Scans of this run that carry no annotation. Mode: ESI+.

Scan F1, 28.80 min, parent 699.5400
strong (>30%): 387.381 369.449
medium (5-30%): 388.394 386.334 385.294 313.308 307.268 285.310 267.208 253.185 251.298 243.250 241.259 239.146 237.199 227.172 225.106 221.090 215.195 213.175 211.180 207.228 203.190 201.189 199.147 197.043 194.984 191.084

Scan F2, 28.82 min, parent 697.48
strong (>30%): 387.337 385.362 225.167 220.972 211.152 199.096
medium (5-30%): 623.578 369.412 309.135 295.122 283.341 269.268 267.187 257.244 255.102 253.228 241.091 239.244 235.193 223.155 214.969 213.101 209.106 207.219 205.077 201.206 197.059 195.133

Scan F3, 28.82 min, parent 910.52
strong (>30%): 697.553
medium (5-30%): 696.741 695.524
weak (<5%): 607.563

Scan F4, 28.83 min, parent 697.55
strong (>30%): 387.360 385.385 241.253 227.257 211.091 209.069 197.145
medium (5-30%): 386.249 333.071 329.235 307.361 301.219 297.311 295.231 293.244 285.092 283.305 265.183 257.162 247.140 243.126 239.147 235.189 223.171 213.250 205.131 199.127 195.091

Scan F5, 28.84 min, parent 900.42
strong (>30%): 700.532 699.578
medium (5-30%): 701.584

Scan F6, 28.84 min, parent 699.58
strong (>30%): 388.267 387.465 369.341 295.272
medium (5-30%): 386.692 293.249 269.159 256.295 255.220 253.147 247.145 241.221 239.158 231.208 229.175 227.233 225.105 221.181 215.126 213.046 211.172 209.095 207.139 205.097 203.177 201.233 199.059 197.197

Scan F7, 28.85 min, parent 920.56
strong (>30%): 820.424 819.448 818.480 817.412 739.506 721.579 719.548
medium (5-30%): 900.660 872.675 742.960 740.654 738.542 737.602 722.596 720.611 707.008 699.554 697.528 590.346 588.261 516.275 489.289
weak (<5%): 902.268 901.571 822.650 608.309 591.363 514.230

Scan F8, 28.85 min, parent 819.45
strong (>30%): 722.562 721.557
medium (5-30%): 720.411

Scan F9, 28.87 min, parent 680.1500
strong (>30%): 661.395 660.593
medium (5-30%): 663.320 662.304 623.620 621.617 619.118 507.240 489.270 320.205
weak (<5%): 664.418 648.449 647.461 643.826 642.875 636.457 633.384 622.876 617.525 595.431 567.267 550.042 513.560 508.341 490.319 485.085 465.042 423.241

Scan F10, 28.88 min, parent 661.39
strong (>30%): 605.382 507.070 489.177 222.168
medium (5-30%): 646.575 643.814 643.112 630.423 617.334 606.407 573.301 563.503 559.169 549.478 548.703 544.165 535.283 490.241 475.143 467.155 449.360 442.204 354.209 335.105 291.254 265.198 247.194 204.147

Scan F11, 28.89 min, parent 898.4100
strong (>30%): 699.537 698.560 697.532

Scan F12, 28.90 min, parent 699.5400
strong (>30%): 387.366
medium (5-30%): 681.625 607.490 388.415 385.400 369.309 351.335 299.152 282.275 271.228 267.127 257.238 251.198 241.129 239.204 227.095 225.178 223.230 221.235 219.070 215.161 213.104 211.191 209.175 207.164 203.098 201.130 197.167

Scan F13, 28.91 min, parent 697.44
strong (>30%): 387.400 385.390 369.315 293.305 221.081
medium (5-30%): 367.357 333.299 305.343 297.196 295.270 275.092 269.271 267.199 265.235 253.166 243.043 241.183 239.263 237.179 225.210 223.089 215.098 213.102 211.194 203.157 201.133 199.113 197.070

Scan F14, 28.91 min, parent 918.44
strong (>30%): 818.435 817.395 737.543 719.533
medium (5-30%): 872.615 742.927 738.536 720.595 588.241
weak (<5%): 900.954 899.108 854.659 821.656 820.547 726.003 724.959 707.023 697.592 691.007 590.361 514.468 489.303 487.193

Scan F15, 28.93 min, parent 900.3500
strong (>30%): 700.537 699.529
medium (5-30%): 701.550
weak (<5%): 387.425

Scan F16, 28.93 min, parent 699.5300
strong (>30%): 387.343 369.328
medium (5-30%): 441.678 388.314 333.381 313.141 295.285 271.235 269.302 267.255 255.145 253.128 243.198 241.260 239.130 235.166 231.265 229.117 225.199 223.199 221.225 217.236 215.118 213.047 211.145 203.240 198.882 197.172

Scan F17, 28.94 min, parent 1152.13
strong (>30%): 1134.509 1133.749 1132.758 1125.285 1117.933 940.469 938.122 920.489
medium (5-30%): 1141.532 1128.168 1123.110 1116.521 1111.711 1105.630 1092.602 1088.058 1077.624 1065.106 1033.654 1014.612 957.308 956.637 921.623 919.369 918.302 592.411 591.535 590.267

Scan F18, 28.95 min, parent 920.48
strong (>30%): 819.480 818.452 817.443 737.551 721.539 719.529
medium (5-30%): 820.525 740.612 739.590 738.674 722.623 720.552 707.020 697.547 591.405 590.328 588.282
weak (<5%): 900.933 874.755 872.847 743.053 726.016 724.771 699.663 589.304 515.223 514.275 489.299

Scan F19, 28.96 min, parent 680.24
strong (>30%): 662.383 661.351
medium (5-30%): 663.441 660.594 623.225 619.994 618.972 618.058 567.068 507.337 489.148 432.173 321.188 320.191
weak (<5%): 649.431 644.369 643.190 636.058 635.427 634.358 607.575 606.680 605.447 595.910 594.937 555.231 508.290 485.108

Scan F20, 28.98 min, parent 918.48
strong (>30%): 818.568 817.411 737.636 719.493
medium (5-30%): 820.516 738.653 720.639
weak (<5%): 698.487 590.476 588.145 487.269

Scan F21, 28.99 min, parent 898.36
strong (>30%): 699.561 698.571 697.526

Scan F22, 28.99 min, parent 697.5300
strong (>30%): 387.366 385.286 295.272 223.209
medium (5-30%): 459.412 386.271 369.338 293.241 291.334 277.190 271.253 255.189 251.128 245.278 241.128 240.164 231.050 229.251 225.220 221.174 213.058 211.066 209.240 207.228 203.197 199.143 197.114 195.034

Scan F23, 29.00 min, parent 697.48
strong (>30%): 387.314 385.418 369.302 239.147 211.111 209.017
medium (5-30%): 367.244 309.369 293.275 269.228 267.170 261.069 255.268 253.189 251.165 249.188 243.211 241.168 233.168 227.161 225.222 223.079 221.124 215.265 203.209 201.148 199.120 197.160

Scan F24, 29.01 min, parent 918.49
strong (>30%): 818.537 817.440 720.602 719.522
medium (5-30%): 738.551 737.537 706.916 590.413 588.367
weak (<5%): 820.604 742.824 725.887 724.975 698.479 697.447 690.961 514.415 487.292

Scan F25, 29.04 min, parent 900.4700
strong (>30%): 700.514 699.554
medium (5-30%): 701.606 698.844
weak (<5%): 697.621

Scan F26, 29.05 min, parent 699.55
strong (>30%): 387.383
medium (5-30%): 681.692 389.407 388.303 386.326 385.270 370.279 369.421 368.761 295.356 269.216 267.266 263.296 253.175 241.215 239.184 229.195 225.165 223.113 221.172 215.210 213.176 211.181 209.113 207.159 203.094 201.151 199.054

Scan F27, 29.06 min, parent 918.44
strong (>30%): 818.459 817.425 737.543 719.478
medium (5-30%): 738.615 720.548 697.454
weak (<5%): 820.697 815.648 588.202 514.240 487.392

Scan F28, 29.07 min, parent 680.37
strong (>30%): 663.565 662.543 661.412 619.036
medium (5-30%): 665.627 647.725 644.234 643.195 634.299 624.878 623.234 621.813 619.992 617.739 616.278 605.568 596.629 485.245 484.151 465.037 432.293 320.159
weak (<5%): 674.721 668.202 635.442 633.452 621.080 578.557

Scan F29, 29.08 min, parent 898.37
strong (>30%): 698.500 697.520
medium (5-30%): 699.518

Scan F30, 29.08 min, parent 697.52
strong (>30%): 387.328 385.370 211.216
medium (5-30%): 575.323 386.275 369.354 367.376 359.252 313.307 295.185 285.258 267.220 255.117 245.172 239.143 227.225 225.151 223.208 221.175 215.186 213.269 209.112 203.114 201.124 197.231 195.047 193.146 191.115

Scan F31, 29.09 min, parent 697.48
strong (>30%): 387.345 385.403 253.230 225.091 211.222 209.192
medium (5-30%): 369.322 367.213 303.322 295.370 293.243 285.281 267.203 251.187 243.117 241.155 239.236 237.220 227.212 223.118 221.096 219.177 215.119 213.233 207.123 203.097 201.112 197.114

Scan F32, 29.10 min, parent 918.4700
strong (>30%): 818.409 817.419 719.540
medium (5-30%): 738.660 737.540 720.560 588.196 487.138
weak (<5%): 820.643 815.542 743.056 706.958 698.667 697.583 590.294 514.276

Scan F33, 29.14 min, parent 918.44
strong (>30%): 817.463 719.558
medium (5-30%): 815.436 737.622
weak (<5%): 820.659 818.544 735.637 718.390 717.365 697.579 514.308 487.349

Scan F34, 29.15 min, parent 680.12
strong (>30%): 661.368 660.692
medium (5-30%): 663.323 662.346 624.347 623.363 620.251 619.109 618.271 605.486 507.239 485.057 432.068 320.157
weak (<5%): 678.435 648.495 647.326 642.694 635.476 634.299 633.395 607.356 600.524 593.964 567.460 539.278 484.066 442.185

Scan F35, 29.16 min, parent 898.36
strong (>30%): 698.521 697.513
medium (5-30%): 699.628

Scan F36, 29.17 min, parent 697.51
strong (>30%): 387.434 386.825 385.340 211.106
medium (5-30%): 369.408 309.296 295.195 293.293 279.271 269.087 267.260 255.224 251.300 247.077 243.106 239.126 235.109 229.116 225.164 223.165 221.218 215.276 214.164 205.000 203.208 201.159 199.145 197.148

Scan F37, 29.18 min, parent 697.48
strong (>30%): 387.400 385.285 253.287 239.152
medium (5-30%): 369.156 367.437 319.313 313.297 311.359 295.340 293.247 291.241 271.246 255.145 251.274 241.266 235.250 227.256 225.185 223.189 221.153 215.135 213.207 211.158 203.243 201.130 197.108 195.160

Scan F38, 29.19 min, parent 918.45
strong (>30%): 818.558 817.451 720.616 719.556
medium (5-30%): 815.545 738.589 737.521 590.315 588.392
weak (<5%): 820.595 717.547 707.018 697.408 514.329 487.224

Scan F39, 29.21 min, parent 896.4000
strong (>30%): 697.529 695.531
medium (5-30%): 696.747
weak (<5%): 387.456

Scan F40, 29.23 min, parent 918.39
strong (>30%): 817.461 719.529
medium (5-30%): 818.521 816.350 815.406 737.543 720.629 717.526 697.422
weak (<5%): 820.556 736.609 735.638 695.506 588.589 514.208

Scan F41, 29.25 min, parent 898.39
strong (>30%): 698.504 697.503
medium (5-30%): 699.526

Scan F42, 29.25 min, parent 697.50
strong (>30%): 387.413 385.358 295.302 239.135 211.103 206.991
medium (5-30%): 617.518 386.401 369.335 327.314 283.247 251.285 249.202 245.156 243.212 241.298 237.174 227.132 225.129 223.211 213.077 209.163 203.163 201.014 199.148 197.014 195.127 190.953

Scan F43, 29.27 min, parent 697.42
strong (>30%): 387.357 385.289
medium (5-30%): 369.448 313.304 309.351 297.364 293.190 285.213 283.234 267.238 257.206 253.299 251.164 239.116 237.236 235.135 225.211 223.237 221.081 219.186 215.197 213.199 211.115 203.191 201.162 199.201 197.213 189.150

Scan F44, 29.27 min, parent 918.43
strong (>30%): 818.563 817.490 737.564 719.510
medium (5-30%): 820.579 816.540 815.412 738.638 720.552 717.546 697.515 590.424 588.241 487.246
weak (<5%): 821.534 743.071 736.539 735.584 706.984 698.632 514.215 489.341

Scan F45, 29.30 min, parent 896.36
strong (>30%): 697.464 695.533
medium (5-30%): 696.613
weak (<5%): 385.311

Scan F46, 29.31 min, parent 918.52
strong (>30%): 817.468 719.541
medium (5-30%): 818.403 816.701 815.402 737.660 737.032 735.513 720.607 718.511 717.525 588.420
weak (<5%): 838.369 821.688 820.608 738.611 697.228 589.268 514.282 487.283

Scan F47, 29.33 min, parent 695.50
strong (>30%): 385.371
medium (5-30%): 445.260 391.399 367.213 329.331 297.209 291.310 275.172 261.028 257.102 253.114 251.169 241.263 239.072 237.205 235.105 233.071 225.143 223.235 221.132 219.152 213.111 211.117 209.155 207.098 203.205 197.073 195.167

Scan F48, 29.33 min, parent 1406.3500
strong (>30%): 1388.450 1387.691 1386.314 1381.730 1379.040 1377.247 1373.115 1370.647 1369.567 1367.434 1361.561 1348.429 1308.454 1302.027 1289.451 1113.229 950.681 940.471 920.687 919.482 918.142 898.995 896.604 708.481
medium (5-30%): 1389.407 1376.295 1076.995 897.836

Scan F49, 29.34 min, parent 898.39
strong (>30%): 698.542 697.491
medium (5-30%): 699.479

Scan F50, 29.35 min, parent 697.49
strong (>30%): 387.376 385.327 225.178 221.187
medium (5-30%): 623.685 386.284 369.282 367.257 311.356 305.341 295.246 279.268 267.140 265.189 256.958 255.120 253.211 241.183 239.227 237.220 223.247 219.110 213.042 211.242 209.169 207.155 201.134 199.156

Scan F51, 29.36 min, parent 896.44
strong (>30%): 697.547
medium (5-30%): 696.727 695.533

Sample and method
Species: Pelagomonas sp.
MS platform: LTQ XL
Preparation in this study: Total lipid extracts of phytoplankton cultures analysed by LC-MS on an LTQ XL in positive ion mode.
Sample: strain: CCMP1756; medium: iron-free medium; extract: total lipid extract; method: LTQ XL, positive mode
Study: Eukaryotic marine phytoplankton cultures total lipid extracts positive mode
